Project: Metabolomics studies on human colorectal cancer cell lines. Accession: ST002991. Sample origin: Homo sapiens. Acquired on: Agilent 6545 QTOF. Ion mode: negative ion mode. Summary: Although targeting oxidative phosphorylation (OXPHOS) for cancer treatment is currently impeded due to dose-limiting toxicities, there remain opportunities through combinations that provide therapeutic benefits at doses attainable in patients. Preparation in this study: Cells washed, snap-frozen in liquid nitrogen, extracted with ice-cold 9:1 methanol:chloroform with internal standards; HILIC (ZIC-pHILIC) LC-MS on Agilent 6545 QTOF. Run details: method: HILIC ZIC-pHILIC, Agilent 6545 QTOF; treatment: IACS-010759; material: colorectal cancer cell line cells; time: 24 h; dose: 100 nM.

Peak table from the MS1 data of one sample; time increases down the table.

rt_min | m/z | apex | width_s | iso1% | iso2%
29.04 | 426.081 | 3.2e3 | 42 | 51 | -
29.04 | 111.013 | 3.1e3 | 104 | - | -
29.04 | 376.030 | 2.8e3 | 37 | - | -
29.04 | 471.116 | 2.7e3 | 32 | - | -
29.04 | 854.165 | 2.3e3 | 17 | - | -
29.04 | 327.182 | 2.3e3 | 14 | - | -
29.04 | 79.969 | 2.3e3 | 14 | - | -
29.04 | 132.938 | 2.2e3 | 11 | - | -
29.04 | 543.584 | 2.1e3 | 11 | - | -
29.08 | 671.095 | 3.4e3 | 66 | - | -
29.08 | 254.021 | 2.9e3 | 16 | - | -
29.08 | 209.008 | 2.6e3 | 3 | - | -
29.08 | 209.028 | 2.4e3 | 20 | - | -
29.10 | 121.029 | 5.9e3 | 104 | - | -
29.11 | 194.989 | 2.3e3 | 16 | - | -
29.12 | 302.949 | 2.3e3 | 20 | - | -
29.13 | 355.075 | 3.0e3 | 6 | - | -
29.13 | 139.999 | 2.2e3 | 13 | - | -
29.15 | 630.013 | 2.5e3 | 20 | - | -
29.15 | 535.075 | 2.3e3 | 8 | - | -
29.16 | 328.945 | 3.5e3 | 59 | - | -
29.17 | 235.007 | 3.0e3 | 24 | - | -
29.19 | 436.110 | 7.7e3 | 4 | 23 | -
29.19 | 294.134 | 2.4e3 | 5 | - | -
29.20 | 265.152 | 3.6e3 | 10 | - | -
29.21 | 444.996 | 5.0e3 | 13 | - | -
29.21 | 257.931 | 2.9e3 | 5 | - | -
29.21 | 499.174 | 2.5e3 | 4 | - | -
29.22 | 418.099 | 4.1e3 | 7 | - | -
29.22 | 254.001 | 2.8e3 | 16 | - | -
29.23 | 247.464 | 6.2e3 | 6 | - | -
29.25 | 247.457 | 6.3e3 | 7 | - | -
29.28 | 635.073 | 2.2e3 | 9 | - | -
29.29 | 288.995 | 2.5e3 | 7 | - | -
29.29 | 484.904 | 2.4e3 | 5 | - | -
29.29 | 525.573 | 2.2e3 | 4 | - | -
29.30 | 436.109 | 9.0e3 | 5 | - | -
29.30 | 347.124 | 3.2e3 | 17 | - | -
29.30 | 131.007 | 2.5e3 | 18 | - | -
29.30 | 442.869 | 2.2e3 | 4 | - | -
